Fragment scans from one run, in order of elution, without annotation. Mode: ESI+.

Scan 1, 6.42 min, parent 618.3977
(123.041, 4) | (137.057, 3) | (181.083, 2) | (193.086, 2) | (209.078, 2) | (255.118, 4) | (267.102, 2) | (295.098, 3) | (329.158, 2) | (369.167, 3) | (393.974, 2) | (455.990, 2) | (475.992, 3) | (477.991, 5) | (540.007, 13) | (558.018, 4) | (560.320, 3) | (562.335, 6) | (563.338, 2) | (615.463, 2) | (616.383, 33) | (618.398, 100)

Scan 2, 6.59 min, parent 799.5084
(123.041, 4) | (137.057, 2) | (151.072, 3) | (179.068, 1) | (181.082, 2) | (184.073, 5) | (195.102, 1) | (197.078, 2) | (219.128, 2) | (251.126, 2) | (279.157, 10) | (360.213, 2) | (399.199, 1) | (407.241, 34) | (408.245, 8) | (488.299, 25) | (489.300, 6) | (490.303, 2) | (663.408, 13) | (664.412, 7) | (743.450, 2) | (799.508, 100)

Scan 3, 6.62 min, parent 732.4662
(602.331, 1) | (676.403, 5) | (677.405, 2) | (730.450, 8) | (732.466, 100)

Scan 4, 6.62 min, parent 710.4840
(256.133, 14) | (260.128, 15) | (284.128, 82) | (286.144, 45) | (302.139, 74) | (303.140, 15) | (304.153, 19) | (312.123, 26) | (314.138, 21) | (330.134, 99) | (331.136, 23) | (332.148, 20) | (348.145, 69) | (349.150, 14) | (358.129, 25) | (358.202, 20) | (376.139, 100) | (377.144, 20) | (386.197, 44) | (394.151, 32) | (404.208, 30) | (450.214, 18)

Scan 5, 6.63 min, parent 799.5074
(123.041, 24) | (181.086, 13) | (184.074, 30) | (193.085, 10) | (253.103, 13) | (311.142, 11) | (327.135, 11) | (369.188, 10) | (373.213, 11) | (385.187, 12) | (407.241, 36) | (429.206, 13) | (430.207, 16) | (488.299, 33) | (489.301, 10) | (503.275, 25) | (504.279, 11) | (577.347, 31) | (578.350, 43) | (651.419, 10) | (652.421, 15) | (799.506, 100)

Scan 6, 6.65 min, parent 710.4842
(256.133, 31) | (284.128, 81) | (285.130, 22) | (286.143, 40) | (302.138, 77) | (304.153, 23) | (312.124, 29) | (328.117, 18) | (330.134, 100) | (331.137, 19) | (332.146, 18) | (346.129, 18) | (348.145, 52) | (358.130, 22) | (358.202, 45) | (374.125, 50) | (376.139, 84) | (386.197, 59) | (387.199, 19) | (394.149, 23) | (404.207, 19) | (460.269, 20)

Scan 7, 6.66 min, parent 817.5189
(123.043, 2) | (137.057, 2) | (179.065, 2) | (181.083, 4) | (193.082, 2) | (195.099, 3) | (197.080, 2) | (209.079, 2) | (223.095, 2) | (237.108, 2) | (255.121, 2) | (281.135, 2) | (293.134, 2) | (325.161, 2) | (385.186, 3) | (457.203, 2) | (558.371, 2) | (761.448, 3) | (814.528, 3) | (815.398, 2) | (815.539, 2) | (817.521, 100)

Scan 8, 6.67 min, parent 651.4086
(123.042, 1) | (123.080, 1) | (223.098, 2) | (279.158, 3) | (521.273, 1) | (593.332, 3) | (594.334, 1) | (595.344, 6) | (596.350, 2) | (649.393, 36) | (651.408, 100)

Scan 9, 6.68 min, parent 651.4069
(123.043, 4) | (123.080, 3) | (137.056, 3) | (181.082, 6) | (193.082, 3) | (195.099, 4) | (209.077, 4) | (211.093, 3) | (223.094, 6) | (235.131, 3) | (237.108, 4) | (255.125, 4) | (279.088, 4) | (295.151, 5) | (329.157, 3) | (590.404, 4) | (593.335, 7) | (595.349, 4) | (596.347, 3) | (648.432, 4) | (649.392, 79) | (651.409, 100)

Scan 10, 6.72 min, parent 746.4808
(602.520, 2) | (688.404, 5) | (689.405, 2) | (690.415, 4) | (744.466, 82) | (746.481, 100)

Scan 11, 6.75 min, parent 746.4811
(123.040, 2) | (137.056, 2) | (181.081, 2) | (195.100, 1) | (209.080, 2) | (237.110, 2) | (255.119, 2) | (318.171, 2) | (353.157, 3) | (353.193, 2) | (355.135, 2) | (355.171, 2) | (357.151, 2) | (385.185, 2) | (602.523, 4) | (603.530, 2) | (685.477, 2) | (688.403, 2) | (690.420, 5) | (691.419, 2) | (744.467, 63) | (746.481, 100)

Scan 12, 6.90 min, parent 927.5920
(91.039, 1) | (123.041, 3) | (137.058, 1) | (151.074, 2) | (195.097, 2) | (197.078, 2) | (209.076, 2) | (211.096, 1) | (219.124, 5) | (237.106, 1) | (266.150, 2) | (279.155, 4) | (347.207, 3) | (407.242, 20) | (408.245, 5) | (488.299, 2) | (616.383, 18) | (617.385, 7) | (663.412, 4) | (664.411, 2) | (925.639, 2) | (927.593, 100)

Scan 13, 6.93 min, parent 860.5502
(804.485, 3) | (805.491, 1) | (858.535, 7) | (860.550, 100)

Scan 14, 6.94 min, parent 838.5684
(328.155, 8) | (338.139, 20) | (356.150, 31) | (374.159, 19) | (384.144, 47) | (385.147, 9) | (402.155, 100) | (403.158, 20) | (412.212, 9) | (420.167, 30) | (430.149, 19) | (440.208, 17) | (448.162, 44) | (449.165, 10) | (458.218, 44) | (459.221, 14) | (476.230, 9) | (504.224, 22) | (514.281, 30) | (515.284, 9) | (532.290, 12) | (634.363, 10)

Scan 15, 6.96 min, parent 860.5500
(802.471, 1) | (804.487, 3) | (805.493, 1) | (858.533, 22) | (860.549, 100)

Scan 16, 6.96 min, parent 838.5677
(310.144, 13) | (328.152, 13) | (338.139, 38) | (340.154, 13) | (356.149, 35) | (374.159, 24) | (384.145, 63) | (385.148, 16) | (402.154, 100) | (403.157, 28) | (412.210, 18) | (420.167, 38) | (430.150, 25) | (430.223, 13) | (440.207, 19) | (448.160, 45) | (458.216, 57) | (459.220, 14) | (504.223, 26) | (514.280, 33) | (515.284, 13) | (532.291, 14)

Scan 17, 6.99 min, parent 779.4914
(123.041, 1) | (137.057, 1) | (181.081, 1) | (183.061, 1) | (184.074, 1) | (195.100, 1) | (197.077, 1) | (209.079, 1) | (211.096, 1) | (249.110, 1) | (255.119, 1) | (295.117, 1) | (323.142, 1) | (403.198, 1) | (721.413, 2) | (722.410, 1) | (723.430, 4) | (724.434, 1) | (777.476, 27) | (779.492, 100)

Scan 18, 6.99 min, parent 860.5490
(137.057, 2) | (181.082, 1) | (193.083, 1) | (195.102, 2) | (209.079, 1) | (253.105, 1) | (267.123, 1) | (415.176, 10) | (416.178, 2) | (443.219, 1) | (471.238, 7) | (472.237, 2) | (527.299, 7) | (528.301, 3) | (563.225, 2) | (581.236, 2) | (675.352, 2) | (731.415, 2) | (803.478, 1) | (804.482, 2) | (858.535, 32) | (860.549, 100)

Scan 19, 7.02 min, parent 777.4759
(123.042, 2) | (137.057, 1) | (181.083, 1) | (184.073, 1) | (195.099, 1) | (197.080, 1) | (255.122, 1) | (257.081, 1) | (279.156, 1) | (295.117, 1) | (331.156, 1) | (405.228, 1) | (433.218, 1) | (714.489, 1) | (715.492, 1) | (721.413, 7) | (722.420, 2) | (723.428, 3) | (724.437, 1) | (774.513, 5) | (775.519, 4) | (777.476, 100)

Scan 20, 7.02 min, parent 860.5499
(123.041, 7) | (137.058, 3) | (181.083, 3) | (195.099, 3) | (197.079, 3) | (209.076, 4) | (211.091, 3) | (223.092, 3) | (237.110, 4) | (239.125, 3) | (253.102, 3) | (253.142, 2) | (255.122, 3) | (267.121, 3) | (311.145, 3) | (415.190, 2) | (441.212, 3) | (443.225, 3) | (471.225, 3) | (501.262, 3) | (858.537, 14) | (860.550, 100)

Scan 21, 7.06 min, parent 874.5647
(816.486, 3) | (818.497, 2) | (872.550, 80) | (874.564, 100)

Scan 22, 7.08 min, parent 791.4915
(661.355, 1) | (735.430, 4) | (736.430, 2) | (737.435, 1) | (791.491, 100)

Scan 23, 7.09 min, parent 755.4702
(123.041, 4) | (137.056, 3) | (179.068, 1) | (181.082, 2) | (183.060, 1) | (184.071, 3) | (195.099, 2) | (197.076, 1) | (209.075, 1) | (223.093, 1) | (237.111, 2) | (251.127, 2) | (253.104, 1) | (255.119, 3) | (267.121, 2) | (323.144, 1) | (329.158, 2) | (367.176, 1) | (369.189, 1) | (699.404, 4) | (753.453, 2) | (755.470, 100)

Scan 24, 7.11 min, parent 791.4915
(661.354, 1) | (679.367, 1) | (735.430, 5) | (736.433, 2) | (737.436, 1) | (791.492, 100)

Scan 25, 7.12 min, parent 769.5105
(269.081, 20) | (287.092, 35) | (289.107, 16) | (305.102, 14) | (315.085, 50) | (316.088, 12) | (317.101, 12) | (333.096, 100) | (334.101, 14) | (343.153, 29) | (351.108, 49) | (361.092, 20) | (371.149, 31) | (379.101, 47) | (389.159, 58) | (390.162, 16) | (407.168, 14) | (435.167, 19) | (445.222, 50) | (446.227, 16) | (463.234, 14) | (767.470, 16)

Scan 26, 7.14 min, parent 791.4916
(661.355, 1) | (735.428, 5) | (736.428, 2) | (788.531, 1) | (791.491, 100)

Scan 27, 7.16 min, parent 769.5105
(213.090, 6) | (227.070, 6) | (241.085, 23) | (269.081, 100) | (270.085, 17) | (287.091, 13) | (315.088, 11) | (315.159, 20) | (343.154, 50) | (344.157, 12) | (361.165, 16) | (371.149, 27) | (389.161, 11) | (389.233, 12) | (417.228, 54) | (418.231, 16) | (445.222, 28) | (446.224, 10) | (491.300, 22) | (492.302, 8) | (519.295, 22) | (520.300, 7)

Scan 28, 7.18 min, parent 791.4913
(123.042, 1) | (137.058, 1) | (181.084, 1) | (195.099, 1) | (197.077, 1) | (209.079, 1) | (211.094, 1) | (237.107, 1) | (255.120, 2) | (267.119, 1) | (279.157, 1) | (341.154, 1) | (403.196, 1) | (459.224, 1) | (661.357, 1) | (679.367, 1) | (735.430, 5) | (736.426, 2) | (788.538, 1) | (789.536, 1) | (791.492, 100)

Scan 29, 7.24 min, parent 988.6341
(123.041, 1) | (137.058, 1) | (195.096, 1) | (197.079, 1) | (209.079, 1) | (255.119, 1) | (453.210, 1) | (932.570, 1) | (933.572, 1) | (986.620, 9) | (988.634, 100)

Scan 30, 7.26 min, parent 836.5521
(123.040, 13) | (137.057, 11) | (195.099, 6) | (197.078, 8) | (209.080, 7) | (211.093, 6) | (251.125, 6) | (255.120, 9) | (269.137, 5) | (329.158, 7) | (385.179, 6) | (425.212, 6) | (439.234, 7) | (586.341, 10) | (632.343, 9) | (660.412, 9) | (688.405, 41) | (689.407, 17) | (690.412, 6) | (734.483, 14) | (762.481, 6) | (836.553, 100)

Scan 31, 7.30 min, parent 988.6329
(123.041, 2) | (137.057, 2) | (164.078, 1) | (181.084, 1) | (193.085, 1) | (195.099, 1) | (197.078, 1) | (209.076, 2) | (237.113, 1) | (253.104, 1) | (267.122, 1) | (930.552, 2) | (932.580, 2) | (986.617, 50) | (988.631, 100)

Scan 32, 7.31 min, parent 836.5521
(123.041, 17) | (137.055, 11) | (181.084, 17) | (183.062, 10) | (195.100, 11) | (197.077, 12) | (209.078, 10) | (235.130, 10) | (237.108, 11) | (251.126, 8) | (255.118, 13) | (269.138, 11) | (403.194, 10) | (443.225, 9) | (459.223, 8) | (558.342, 8) | (586.337, 9) | (688.398, 17) | (734.487, 10) | (735.484, 9) | (762.475, 11) | (836.552, 100)

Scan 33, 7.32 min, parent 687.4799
(123.042, 71) | (137.056, 45) | (181.083, 61) | (183.060, 35) | (195.098, 60) | (197.078, 60) | (209.076, 61) | (221.116, 30) | (237.111, 28) | (251.123, 43) | (255.119, 100) | (311.148, 26) | (313.163, 38) | (323.148, 33) | (329.158, 97) | (341.154, 37) | (369.188, 36) | (383.167, 30) | (385.180, 61) | (387.197, 28) | (685.564, 29) | (687.472, 46)

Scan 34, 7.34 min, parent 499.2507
(122.096, 53) | (123.042, 100) | (137.057, 29) | (165.052, 28) | (179.066, 38) | (181.083, 87) | (193.082, 33) | (195.100, 55) | (197.077, 53) | (209.081, 33) | (223.096, 43) | (235.129, 47) | (237.108, 69) | (253.105, 38) | (253.140, 28) | (255.121, 63) | (267.123, 41) | (295.151, 36) | (309.167, 31) | (367.172, 25) | (497.274, 28) | (499.253, 36)

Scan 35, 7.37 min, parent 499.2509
(122.097, 38) | (123.042, 100) | (137.057, 38) | (165.052, 27) | (179.067, 37) | (181.085, 88) | (193.084, 39) | (195.098, 51) | (197.077, 44) | (209.076, 40) | (221.114, 30) | (223.095, 49) | (235.130, 38) | (237.110, 73) | (239.124, 31) | (253.105, 26) | (255.120, 55) | (295.153, 49) | (325.163, 24) | (497.239, 23) | (497.269, 26) | (499.250, 31)

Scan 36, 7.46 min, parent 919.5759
(123.041, 1) | (181.081, 1) | (197.077, 1) | (863.512, 3) | (864.514, 1) | (916.623, 1) | (919.576, 100)

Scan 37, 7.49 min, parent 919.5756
(123.040, 1) | (137.057, 1) | (181.081, 1) | (197.077, 1) | (209.080, 1) | (237.108, 1) | (255.119, 1) | (266.148, 1) | (267.121, 1) | (863.507, 2) | (864.506, 1) | (916.606, 1) | (917.605, 1) | (919.576, 100)

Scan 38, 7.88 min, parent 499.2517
(121.060, 27) | (122.095, 38) | (123.041, 100) | (137.058, 64) | (138.063, 24) | (163.071, 25) | (177.090, 31) | (179.068, 29) | (179.104, 29) | (181.083, 65) | (183.064, 26) | (193.082, 35) | (195.099, 49) | (209.079, 32) | (223.094, 33) | (235.132, 23) | (237.111, 66) | (251.125, 25) | (255.119, 47) | (267.116, 27) | (295.154, 43) | (497.274, 29)

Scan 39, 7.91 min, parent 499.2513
(122.097, 30) | (123.042, 100) | (137.057, 35) | (139.072, 20) | (177.089, 39) | (179.069, 25) | (181.083, 79) | (183.060, 21) | (193.084, 25) | (195.099, 44) | (197.079, 24) | (209.079, 26) | (223.095, 26) | (235.129, 21) | (237.111, 47) | (251.126, 22) | (253.105, 32) | (255.119, 43) | (267.121, 32) | (295.151, 39) | (367.179, 21) | (497.246, 21)

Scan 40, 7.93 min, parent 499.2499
(121.062, 31) | (122.094, 25) | (123.041, 100) | (179.067, 27) | (179.104, 30) | (181.084, 80) | (183.063, 27) | (193.083, 30) | (195.099, 71) | (197.077, 40) | (209.080, 33) | (223.093, 37) | (235.130, 28) | (237.109, 50) | (251.125, 34) | (253.105, 34) | (255.123, 57) | (265.103, 23) | (295.155, 46) | (309.167, 22) | (311.145, 26) | (497.233, 26)

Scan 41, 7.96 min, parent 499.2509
(121.061, 27) | (122.097, 22) | (123.041, 100) | (179.067, 38) | (179.105, 29) | (181.084, 58) | (183.063, 27) | (193.083, 26) | (195.099, 36) | (197.078, 33) | (209.078, 24) | (221.115, 19) | (223.097, 22) | (237.110, 44) | (251.125, 30) | (253.104, 27) | (253.141, 22) | (255.121, 46) | (267.119, 22) | (293.139, 23) | (295.150, 35) | (499.256, 25)

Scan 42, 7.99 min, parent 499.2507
(122.096, 37) | (123.040, 100) | (137.057, 54) | (177.088, 30) | (179.106, 36) | (181.084, 77) | (193.084, 23) | (195.099, 33) | (197.077, 24) | (207.097, 33) | (209.077, 39) | (223.096, 37) | (237.109, 73) | (251.123, 33) | (253.102, 43) | (253.143, 37) | (255.118, 42) | (267.120, 34) | (295.150, 54) | (325.162, 23) | (497.271, 31) | (499.252, 32)

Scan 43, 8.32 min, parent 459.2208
(121.061, 6) | (122.094, 7) | (123.041, 29) | (125.023, 7) | (137.056, 16) | (164.078, 8) | (181.083, 16) | (183.063, 11) | (184.065, 5) | (193.084, 9) | (195.098, 8) | (209.080, 6) | (237.108, 6) | (239.089, 5) | (253.104, 10) | (255.121, 28) | (269.139, 14) | (270.138, 6) | (325.162, 7) | (457.238, 7) | (457.351, 100) | (459.227, 6)

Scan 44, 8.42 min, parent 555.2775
(122.096, 69) | (123.040, 100) | (137.057, 47) | (179.105, 27) | (181.083, 72) | (193.082, 29) | (195.098, 61) | (197.077, 36) | (209.078, 39) | (221.115, 27) | (235.129, 26) | (237.109, 54) | (251.122, 25) | (255.122, 40) | (265.101, 26) | (267.121, 32) | (295.150, 33) | (297.132, 26) | (309.169, 31) | (311.148, 41) | (313.160, 35) | (552.639, 41)

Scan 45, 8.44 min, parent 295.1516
(121.060, 9) | (121.083, 7) | (123.041, 18) | (123.078, 5) | (162.129, 8) | (163.073, 12) | (164.105, 7) | (179.069, 100) | (179.127, 6) | (180.069, 8) | (181.085, 14) | (195.103, 12) | (205.084, 6) | (207.099, 22) | (235.095, 8) | (235.127, 19) | (237.111, 66) | (238.113, 7) | (249.106, 6) | (293.137, 19) | (293.171, 14) | (295.151, 16)

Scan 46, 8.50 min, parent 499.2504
(122.095, 33) | (123.041, 100) | (137.054, 47) | (177.089, 40) | (179.069, 32) | (179.104, 44) | (181.084, 81) | (193.083, 29) | (195.099, 60) | (197.077, 44) | (223.095, 31) | (235.132, 29) | (237.108, 68) | (251.125, 52) | (253.102, 25) | (253.141, 24) | (255.118, 70) | (269.136, 22) | (295.153, 30) | (309.165, 36) | (369.188, 32) | (499.253, 40)

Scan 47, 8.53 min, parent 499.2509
(122.095, 34) | (123.041, 100) | (137.057, 24) | (165.053, 23) | (181.083, 69) | (193.082, 39) | (195.099, 59) | (197.080, 47) | (209.078, 40) | (223.092, 46) | (235.130, 26) | (237.111, 58) | (251.089, 27) | (251.127, 30) | (253.105, 46) | (253.140, 25) | (255.119, 56) | (267.116, 26) | (295.155, 46) | (369.191, 24) | (497.271, 24) | (499.252, 34)

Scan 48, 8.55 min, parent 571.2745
(122.096, 34) | (123.042, 100) | (137.056, 61) | (179.067, 46) | (181.083, 79) | (183.061, 39) | (193.082, 36) | (195.097, 44) | (197.079, 61) | (209.078, 56) | (235.131, 44) | (237.110, 72) | (253.104, 41) | (255.120, 64) | (267.119, 41) | (269.137, 40) | (295.150, 49) | (309.166, 37) | (311.148, 52) | (313.161, 55) | (329.156, 90) | (569.298, 36)

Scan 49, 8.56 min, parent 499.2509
(122.096, 46) | (123.041, 99) | (125.020, 39) | (137.057, 98) | (177.088, 30) | (179.068, 35) | (179.106, 35) | (181.082, 100) | (183.062, 39) | (195.098, 69) | (197.079, 58) | (209.078, 54) | (223.095, 61) | (235.132, 55) | (237.109, 91) | (239.088, 31) | (253.139, 40) | (255.122, 48) | (293.135, 47) | (295.153, 75) | (309.166, 30) | (497.274, 35)

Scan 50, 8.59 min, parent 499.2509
(121.062, 27) | (123.041, 100) | (137.057, 67) | (179.103, 32) | (181.084, 95) | (183.060, 31) | (193.085, 57) | (195.100, 54) | (197.079, 49) | (209.079, 43) | (223.096, 30) | (235.130, 38) | (237.112, 65) | (251.127, 42) | (253.104, 37) | (253.140, 31) | (255.120, 75) | (267.122, 37) | (295.149, 39) | (309.169, 35) | (497.274, 31) | (499.252, 27)

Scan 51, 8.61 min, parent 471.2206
(121.062, 25) | (122.098, 39) | (123.042, 100) | (137.060, 27) | (165.052, 47) | (179.068, 21) | (181.084, 64) | (193.083, 37) | (207.100, 27) | (209.078, 96) | (223.094, 37) | (235.132, 20) | (237.108, 27) | (239.091, 22) | (253.105, 21) | (255.121, 34) | (267.122, 34) | (281.135, 24) | (309.127, 20) | (339.140, 28) | (469.207, 24) | (469.244, 40)

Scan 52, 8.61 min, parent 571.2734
(121.061, 40) | (122.096, 34) | (123.042, 98) | (137.057, 81) | (177.088, 34) | (179.065, 35) | (181.084, 100) | (193.083, 33) | (195.099, 56) | (197.079, 51) | (209.079, 95) | (211.094, 35) | (223.093, 47) | (237.110, 44) | (253.143, 40) | (255.123, 38) | (293.137, 39) | (295.150, 57) | (311.151, 40) | (313.162, 46) | (325.159, 35) | (329.160, 53)

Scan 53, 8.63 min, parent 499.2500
(122.096, 26) | (123.041, 100) | (165.051, 27) | (177.086, 29) | (179.066, 30) | (181.081, 77) | (183.062, 46) | (195.097, 60) | (197.078, 38) | (209.076, 30) | (221.114, 31) | (223.094, 28) | (237.112, 44) | (251.125, 27) | (255.120, 51) | (295.152, 36) | (309.127, 25) | (309.168, 27) | (311.146, 26) | (367.168, 26) | (497.275, 28) | (499.250, 26)

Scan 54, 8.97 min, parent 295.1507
(121.087, 10) | (123.041, 50) | (136.074, 10) | (162.130, 8) | (164.105, 12) | (179.066, 51) | (179.104, 10) | (180.071, 9) | (181.081, 14) | (195.099, 21) | (205.083, 19) | (207.100, 14) | (222.121, 8) | (223.095, 10) | (223.126, 9) | (235.096, 27) | (235.129, 16) | (237.111, 100) | (238.114, 20) | (293.138, 29) | (293.168, 28) | (295.152, 39)

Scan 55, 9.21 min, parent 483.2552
(121.063, 27) | (123.041, 100) | (137.055, 29) | (165.051, 19) | (177.089, 20) | (179.069, 22) | (179.106, 19) | (181.083, 36) | (193.084, 16) | (195.098, 24) | (197.078, 30) | (207.099, 20) | (209.078, 45) | (221.112, 21) | (223.096, 24) | (237.109, 56) | (251.126, 33) | (267.119, 23) | (295.154, 42) | (353.197, 21) | (481.242, 34) | (483.252, 19)

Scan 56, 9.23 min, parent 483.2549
(121.062, 29) | (123.041, 100) | (139.073, 33) | (179.066, 31) | (181.083, 63) | (193.084, 22) | (195.102, 28) | (197.079, 30) | (209.078, 53) | (221.115, 23) | (223.095, 55) | (235.130, 27) | (237.110, 60) | (251.125, 25) | (253.106, 21) | (253.139, 29) | (255.120, 30) | (277.141, 23) | (293.137, 23) | (295.153, 35) | (353.196, 23) | (483.259, 26)

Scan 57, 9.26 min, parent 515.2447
(123.041, 100) | (123.080, 14) | (125.061, 17) | (137.057, 35) | (179.105, 31) | (181.083, 40) | (183.060, 13) | (193.082, 18) | (195.099, 16) | (197.081, 29) | (209.078, 25) | (211.094, 16) | (223.094, 22) | (237.111, 38) | (251.121, 22) | (253.105, 35) | (255.118, 39) | (267.121, 31) | (269.139, 17) | (325.165, 21) | (329.159, 16) | (513.268, 18)

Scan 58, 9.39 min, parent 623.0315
(123.042, 5) | (209.079, 7) | (223.098, 4) | (274.929, 5) | (289.945, 5) | (290.923, 4) | (323.150, 5) | (329.960, 5) | (331.952, 6) | (351.969, 3) | (393.971, 19) | (413.977, 12) | (415.977, 13) | (455.988, 13) | (457.982, 6) | (475.991, 9) | (477.990, 23) | (540.006, 85) | (541.011, 9) | (558.017, 28) | (559.022, 4) | (623.033, 100)

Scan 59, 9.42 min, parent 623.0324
(269.937, 5) | (274.930, 5) | (289.941, 5) | (290.929, 5) | (292.922, 4) | (311.951, 4) | (331.956, 7) | (351.957, 9) | (393.968, 23) | (395.968, 4) | (413.974, 11) | (415.972, 14) | (416.963, 5) | (455.986, 17) | (457.982, 6) | (475.995, 15) | (477.991, 27) | (540.008, 82) | (541.011, 9) | (558.014, 24) | (623.031, 100)

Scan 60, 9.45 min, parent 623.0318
(123.043, 4) | (289.943, 6) | (291.938, 6) | (311.950, 6) | (331.951, 12) | (351.964, 8) | (353.951, 6) | (393.970, 17) | (395.966, 5) | (413.977, 12) | (415.975, 8) | (455.985, 20) | (457.988, 5) | (475.994, 22) | (477.990, 32) | (478.988, 4) | (540.007, 83) | (541.010, 9) | (558.017, 31) | (623.033, 100)

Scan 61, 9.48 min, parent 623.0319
(247.932, 4) | (289.943, 5) | (291.935, 3) | (292.926, 4) | (331.953, 8) | (351.958, 6) | (352.942, 4) | (393.971, 15) | (395.965, 3) | (413.978, 13) | (415.972, 9) | (455.991, 13) | (457.982, 7) | (475.992, 16) | (477.991, 27) | (478.990, 4) | (540.006, 73) | (541.006, 8) | (558.016, 20) | (623.035, 100)

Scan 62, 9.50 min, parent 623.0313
(204.976, 4) | (248.981, 4) | (289.945, 10) | (290.924, 4) | (331.951, 4) | (351.962, 7) | (353.958, 4) | (393.972, 18) | (413.976, 12) | (415.973, 12) | (455.987, 14) | (457.979, 6) | (475.995, 16) | (477.991, 30) | (540.005, 81) | (541.003, 6) | (558.015, 40) | (559.019, 5) | (623.032, 100)

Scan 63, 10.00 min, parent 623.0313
(289.945, 6) | (311.947, 4) | (329.961, 4) | (331.955, 12) | (351.959, 6) | (353.956, 4) | (393.970, 11) | (413.976, 12) | (415.974, 9) | (455.989, 13) | (457.987, 4) | (475.993, 19) | (477.987, 26) | (478.994, 5) | (540.006, 85) | (541.010, 10) | (558.017, 25) | (623.033, 100)

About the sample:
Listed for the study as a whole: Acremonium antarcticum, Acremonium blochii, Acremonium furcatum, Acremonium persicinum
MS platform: impact HD
Preparation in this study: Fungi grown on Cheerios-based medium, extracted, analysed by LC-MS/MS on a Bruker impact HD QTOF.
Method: LC-MS/MS, Bruker impact HD
Medium: Cheerios-based medium
Data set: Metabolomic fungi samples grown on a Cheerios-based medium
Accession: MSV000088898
